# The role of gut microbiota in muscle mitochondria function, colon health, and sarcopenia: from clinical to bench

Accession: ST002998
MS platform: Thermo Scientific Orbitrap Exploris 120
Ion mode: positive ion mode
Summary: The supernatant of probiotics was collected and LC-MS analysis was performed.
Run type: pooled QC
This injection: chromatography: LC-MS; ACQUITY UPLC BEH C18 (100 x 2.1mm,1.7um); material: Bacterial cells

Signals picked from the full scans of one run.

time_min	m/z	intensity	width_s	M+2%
4.26	445.2	5.8e5	4	-
4.26	1010.4	5.5e5	3	-
4.26	629.3	5.5e5	3	-
4.26	533.3	4.8e5	5	-
4.28	526.3	5.4e6	3	-
4.28	620.3	4.4e6	3	10
4.28	271.2	3.3e6	6	-
4.28	349.2	2.4e6	3	-
4.28	548.3	1.2e6	7	-
4.28	517.2	7.9e5	4	-
4.28	497.7	7.3e5	4	-
4.28	333.2	7.0e5	5	-
4.28	709.9	5.9e5	3	-
4.28	403.7	5.9e5	3	-
4.28	654.1	4.6e5	3	-
4.29	446.7	4.3e6	4	-
4.29	886.4	3.2e6	3	14
4.29	347.2	1.9e6	3	-
4.29	867.4	1.4e6	3	-
4.29	610.8	1.2e6	4	-
4.29	743.4	1.2e6	3	-
4.29	580.3	8.9e5	4	-
4.29	346.2	8.6e5	5	-
4.29	255.1	8.5e5	4	-
4.29	402.2	8.3e5	3	-
4.29	580.8	7.1e5	4	-
4.29	599.3	5.8e5	7	-
4.29	619.8	5.5e5	4	-
4.29	296.2	5.2e5	4	-
4.30	722.3	2.5e6	3	-
4.30	601.3	2.5e6	3	-
4.30	262.1	2.2e6	3	-
4.30	601.8	2.0e6	3	-
4.30	447.2	1.9e6	4	-
4.30	684.3	1.1e6	3	-
4.30	662.8	7.7e5	8	-
4.30	562.3	7.4e5	6	-
4.30	684.9	6.9e5	3	-
4.30	663.3	6.6e5	7	-
4.30	618.3	6.2e5	3	-
4.30	808.4	6.1e5	3	-
4.30	882.4	5.9e5	3	-
4.30	427.7	5.7e5	3	-
4.31	631.3	3.8e6	3	-
4.31	305.2	1.3e6	3	-
4.31	427.2	1.3e6	5	-
4.31	375.2	1.2e6	3	-
4.31	712.4	1.1e6	3	-
4.31	853.4	1.1e6	3	30
4.31	356.7	1.1e6	5	-
4.31	938.4	1.1e6	3	-
4.31	1136.5	9.1e5	3	-
4.31	619.3	8.5e5	7	-
4.31	378.2	5.6e5	3	-
4.32	751.4	7.2e6	4	10
4.32	606.3	2.7e6	3	-
4.32	257.2	2.1e6	4	-
4.32	1096.5	1.4e6	3	20
4.32	377.2	1.0e6	4	-
4.32	376.2	6.8e5	4	-
4.33	263.1	2.8e6	5	-
4.33	348.1	2.0e6	3	-
4.33	852.4	1.2e6	5	-
4.33	693.2	1.0e6	3	-
4.33	397.7	8.7e5	3	-
4.33	504.3	7.3e5	4	-
4.33	854.9	5.7e5	3	-
4.34	272.2	6.5e6	3	-
4.34	380.2	4.3e6	4	-
4.34	781.9	3.4e6	4	-
4.34	782.4	3.0e6	4	-
4.34	544.3	1.9e6	3	-
4.34	851.9	1.9e6	3	-
4.34	851.4	1.1e6	4	-
4.34	843.4	9.1e5	4	21
4.34	620.8	7.0e5	3	-
4.34	136.6	6.4e5	4	-
4.34	738.9	5.9e5	5	-
4.34	842.9	5.7e5	5	-
4.34	309.2	5.0e5	4	-
4.34	420.7	4.6e5	6	-
4.35	748.4	4.9e6	3	-
4.35	299.2	3.8e6	3	-
4.35	524.8	3.2e6	3	-
4.35	525.3	1.8e6	3	-
4.35	289.1	1.8e6	4	-
4.35	435.2	1.5e6	3	-
4.35	374.2	1.5e6	3	-
4.35	438.2	1.4e6	3	-
4.35	932.5	1.2e6	3	15
4.35	299.7	1.2e6	3	-
4.35	533.2	1.0e6	3	-
4.35	813.4	9.9e5	3	-
4.35	245.1	9.0e5	3	-
4.35	290.1	8.6e5	3	-
4.35	738.4	8.4e5	4	-
4.35	530.3	6.0e5	3	-
4.35	488.7	6.0e5	3	-
4.35	985.5	5.7e5	5	-
4.35	872.4	5.5e5	3	-
4.35	237.6	4.6e5	3	-
4.36	215.0	3.6e6	3	-
4.36	456.2	2.0e6	3	-
4.36	407.0	1.9e6	3	-
4.36	275.1	1.8e6	6	-
4.36	319.2	1.4e6	6	-
4.36	256.0	1.1e6	4	-
4.36	456.7	9.2e5	4	-
4.36	473.2	8.0e5	3	-
4.36	505.1	5.4e5	5	-
4.36	513.3	5.2e5	5	-
4.36	472.2	5.0e5	3	-
4.37	243.1	3.6e6	5	-
4.37	234.1	2.4e6	10	-
4.37	638.3	1.4e6	3	-
4.37	252.1	1.3e6	9	-
4.37	638.8	1.2e6	3	-
4.37	275.2	1.0e6	3	-
4.37	220.1	1.0e6	7	16
4.37	148.1	7.7e5	7	-
4.37	178.1	7.4e5	5	-
4.37	411.0	7.3e5	3	-
4.37	589.3	7.1e5	3	-
4.37	730.9	5.8e5	3	-
4.37	994.4	5.7e5	3	-
4.37	331.0	5.4e5	4	-
4.37	527.2	5.3e5	3	-
4.37	354.1	4.8e5	6	-
4.37	481.2	4.7e5	5	-
4.39	294.2	4.6e6	18	-
4.39	361.2	4.5e6	3	23
4.39	259.1	3.8e6	5	-
4.39	204.1	3.4e6	5	-
4.39	219.1	1.6e6	3	-
4.39	235.1	1.5e6	10	-
4.39	328.1	1.5e6	13	-
4.39	629.3	1.4e6	3	-
4.39	282.1	1.2e6	9	-
4.39	385.7	1.1e6	3	-
4.39	320.1	8.7e5	3	-
4.39	629.8	8.3e5	3	-
4.39	192.1	7.4e5	6	-
4.39	414.9	6.9e5	3	-
4.39	268.1	6.6e5	7	-
4.39	589.8	5.2e5	4	-
4.39	752.9	4.8e5	4	-
4.40	954.4	2.9e6	3	15
4.40	385.2	2.7e6	4	-
4.40	293.1	2.1e6	7	-
4.40	769.4	1.4e6	4	-
4.40	284.2	1.4e6	5	-
4.40	538.3	9.3e5	4	-
4.40	647.3	9.0e5	3	-
4.40	789.3	6.1e5	3	-
4.40	538.8	5.0e5	4	-
4.40	477.7	4.9e5	3	-
4.40	682.8	4.9e5	6	-
4.41	573.3	2.0e6	3	-
4.41	432.7	1.8e6	5	-
4.41	404.2	1.7e6	3	-
4.41	682.4	1.2e6	4	-
4.41	431.2	9.7e5	3	-
4.41	358.7	5.8e5	5	-
4.41	359.2	5.5e5	4	-
4.41	545.3	5.1e5	5	-
4.42	342.2	3.0e6	3	-
4.42	478.3	1.6e6	4	-
4.42	448.2	8.8e5	5	-
4.42	478.8	8.0e5	4	-
4.42	599.2	7.9e5	3	-
4.43	662.3	2.2e6	3	11
4.43	394.2	1.6e6	4	-
4.43	674.3	1.3e6	3	-
4.43	329.2	1.1e6	6	-
4.43	349.1	1.1e6	5	-
4.43	410.2	1.0e6	4	-
4.43	440.2	7.2e5	5	-
4.43	531.2	6.1e5	3	-
4.43	657.8	6.1e5	3	-
4.43	635.8	5.7e5	3	-
4.43	701.3	5.2e5	5	-
4.44	391.1	1.5e6	3	-
4.44	790.9	1.4e6	3	-
4.44	419.2	1.1e6	3	-
4.44	791.4	1.0e6	3	-
4.44	666.8	9.6e5	4	-
4.44	862.4	9.3e5	3	17
4.44	333.2	9.1e5	3	-
4.44	732.8	8.8e5	3	-
4.44	1097.5	6.7e5	3	-
4.44	733.3	6.0e5	4	-
4.44	261.1	5.5e5	7	-
4.44	630.1	5.5e5	7	-
4.44	596.8	5.4e5	3	-
4.44	796.8	5.3e5	3	-
4.44	756.4	4.9e5	7	-
4.44	689.3	4.6e5	4	-
4.45	639.3	5.7e6	3	-
4.45	631.8	4.5e6	3	-
4.45	639.8	3.8e6	3	-
4.45	249.1	2.2e6	5	-
4.45	335.2	1.7e6	3	-
4.45	355.2	1.2e6	3	-
4.45	424.2	1.1e6	3	-
4.45	266.2	9.5e5	6	-
4.45	662.8	8.9e5	5	-
4.45	471.2	8.0e5	5	-
4.45	702.3	7.0e5	3	-
4.45	667.3	6.0e5	4	-
4.45	767.4	5.2e5	3	-
4.45	534.8	4.9e5	7	-
4.45	605.8	4.8e5	4	-
4.45	775.9	4.8e5	3	-
4.45	471.7	4.8e5	4	-
4.45	249.6	4.7e5	5	-
4.46	377.1	5.5e6	3	-
4.46	522.2	2.0e6	3	-
4.46	610.3	1.6e6	3	-
4.46	838.9	1.3e6	4	14
4.46	646.3	1.3e6	3	-
4.46	523.2	1.2e6	4	-
4.46	839.4	1.1e6	4	-
4.46	610.8	8.5e5	4	-
4.46	646.8	8.3e5	3	-
4.46	534.3	8.2e5	9	-
4.46	394.7	6.3e5	4	-
4.46	847.9	6.0e5	5	-
4.46	425.1	5.8e5	4	-
4.46	594.3	5.4e5	4	-
4.46	504.2	5.2e5	3	-
4.46	265.1	5.2e5	4	-
4.46	315.2	4.8e5	10	-
4.47	277.7	3.2e6	5	-
4.47	277.1	2.1e6	3	-
4.47	427.1	1.7e6	3	-
4.47	508.2	1.1e6	5	-
4.47	293.6	1.1e6	3	-
4.47	735.4	9.8e5	3	-
4.47	439.2	8.4e5	4	-
4.47	735.9	5.8e5	4	-
4.47	620.3	5.7e5	8	-
4.47	887.4	4.7e5	5	-
4.47	710.3	4.6e5	3	-
4.49	602.3	2.0e6	3	18
4.49	586.3	1.3e6	3	-
4.49	205.1	1.0e6	4	-
4.49	619.8	9.6e5	3	-
4.49	654.2	8.9e5	3	-
4.49	278.2	7.2e5	5	-
4.49	488.1	6.6e5	3	-
4.49	225.0	6.2e5	4	-
4.49	527.8	5.5e5	5	-
4.49	617.8	4.6e5	3	-
4.50	628.3	3.2e6	3	-
4.50	402.2	1.3e6	5	-
4.50	422.7	1.1e6	4	-
4.50	366.2	1.1e6	3	-
4.50	420.2	7.3e5	4	-
4.50	585.8	7.1e5	5	-
4.50	670.1	6.9e5	5	-
4.50	405.2	6.3e5	3	-
4.51	764.4	3.0e6	3	-
4.51	764.9	2.3e6	3	-
4.51	521.8	1.8e6	3	-
4.51	798.9	1.5e6	3	-
4.51	712.3	1.3e6	4	-
4.51	799.4	1.0e6	3	-
4.51	712.8	9.0e5	4	-
4.51	847.4	9.0e5	6	-
4.51	846.9	8.9e5	3	-
4.51	618.3	8.0e5	4	-
4.51	438.2	7.4e5	8	-
4.51	75.0	7.2e5	3	-
4.51	648.3	6.2e5	4	-
4.51	361.7	6.0e5	5	-
4.51	442.3	4.8e5	5	-
4.52	390.2	6.3e6	5	-
4.52	549.8	5.0e6	3	-
4.52	550.3	3.0e6	3	-
4.52	390.7	2.8e6	5	-
4.52	588.3	1.4e6	3	-
4.52	574.3	1.4e6	3	-
4.52	396.2	1.2e6	4	-
4.52	444.2	1.1e6	4	-
4.52	233.1	8.0e5	11	-
4.52	803.4	7.7e5	4	-
4.52	347.2	5.8e5	4	-
4.52	451.2	5.2e5	4	-
4.53	391.7	3.5e6	3	-
4.53	624.3	1.8e6	3	13
4.53	279.1	1.2e6	5	-
4.53	743.4	7.0e5	3	-
4.53	524.3	5.7e5	3	-
4.54	244.2	6.2e6	5	-
4.54	542.3	1.9e6	3	-
4.54	728.3	1.7e6	4	-
4.54	728.8	1.4e6	3	-
4.54	781.4	1.3e6	3	-
4.54	668.8	1.1e6	3	-
4.54	438.7	9.9e5	6	-
4.54	626.8	7.0e5	4	-
4.54	573.3	5.8e5	3	-
4.54	941.5	5.1e5	4	-
4.54	743.9	5.0e5	3	-
4.54	941.0	4.9e5	4	-
4.54	465.1	4.8e5	11	-
4.54	523.8	4.7e5	3	-
4.54	770.3	4.6e5	3	-
4.55	658.8	2.3e6	4	-
4.55	659.3	1.7e6	4	-
4.55	759.9	1.1e6	3	-
4.55	638.3	1.1e6	3	-
4.55	542.2	9.9e5	3	-
4.55	638.8	9.7e5	3	-
4.55	493.2	9.2e5	3	-
4.55	591.3	9.1e5	4	-
4.55	406.2	8.3e5	3	-
4.55	760.4	7.7e5	3	-
4.55	622.2	7.3e5	5	-
4.55	718.3	6.5e5	3	-
4.55	975.3	6.4e5	3	-
4.55	476.7	6.0e5	2	-
4.55	627.3	4.7e5	3	-
4.56	476.2	1.6e6	3	-
4.56	499.7	1.5e6	4	-
4.56	526.3	1.2e6	4	-
4.56	290.1	9.3e5	4	-
4.56	711.3	8.8e5	4	-
4.56	423.2	8.6e5	3	-
4.56	424.1	8.4e5	3	-
4.56	301.2	8.4e5	5	-
4.56	570.3	8.4e5	4	-
4.56	500.2	7.7e5	3	-
4.56	416.2	5.3e5	3	-
4.56	790.4	5.0e5	3	-
4.56	602.8	5.0e5	7	-
4.57	533.3	6.8e6	4	-
4.57	634.3	4.7e6	3	-
4.57	634.8	2.9e6	3	-
4.57	498.7	2.3e6	3	-
4.57	613.8	1.7e6	4	-
4.57	831.4	1.1e6	3	-
4.57	630.8	1.1e6	3	-
4.57	499.2	1.0e6	3	-
4.57	316.2	9.6e5	7	-
4.57	614.3	7.9e5	4	-
4.57	753.3	7.6e5	3	-
4.57	631.3	6.8e5	3	-
4.57	693.3	5.6e5	3	-
4.57	753.8	5.5e5	3	-
4.57	978.9	5.4e5	3	-
4.57	475.3	4.8e5	5	-
4.57	558.7	4.6e5	5	-
4.59	184.1	5.8e6	7	2
4.59	783.4	3.1e6	3	12
4.59	392.2	2.8e6	4	-
4.59	436.2	1.8e6	3	-
4.59	849.3	1.7e6	3	-
4.59	314.7	1.5e6	3	-
4.59	669.3	1.1e6	3	-
4.59	392.7	1.0e6	4	-
4.59	628.3	9.8e5	3	-
4.59	669.8	8.8e5	3	-
4.59	306.2	8.8e5	4	-
4.59	436.7	7.7e5	3	-
4.59	489.2	7.7e5	3	-
4.59	806.4	6.2e5	3	-
4.59	977.4	5.6e5	3	-
4.59	979.4	5.6e5	3	-
4.59	548.3	5.1e5	3	-
4.60	426.7	6.4e6	3	-
4.60	903.4	4.7e6	3	-
4.60	903.9	4.2e6	3	-
4.60	427.2	2.9e6	3	-
4.60	532.3	2.6e6	3	-
4.60	507.0	1.2e6	5	-
4.60	447.0	1.1e6	5	-
4.60	914.4	1.1e6	3	-
4.60	505.2	1.0e6	3	-
4.60	140.0	1.0e6	5	-
4.60	914.9	9.3e5	3	-
4.60	852.4	8.4e5	5	-
4.60	890.3	6.1e5	3	-
4.60	816.4	5.8e5	7	-
4.60	547.8	5.8e5	3	-
4.60	181.0	5.5e5	5	-
4.60	913.4	5.1e5	3	-
4.60	869.9	5.0e5	3	-
4.60	540.8	4.9e5	3	-
4.61	419.2	3.8e6	4	-
4.61	522.2	3.5e6	3	-
4.61	472.2	1.3e6	3	-
4.61	527.2	6.8e5	3	-
4.61	315.7	5.9e5	3	-
4.61	870.4	5.9e5	3	-
4.61	837.4	5.7e5	4	-
4.61	462.0	5.4e5	7	-
4.61	821.9	5.0e5	3	-
4.61	816.9	4.9e5	4	-
4.61	472.7	4.8e5	5	-
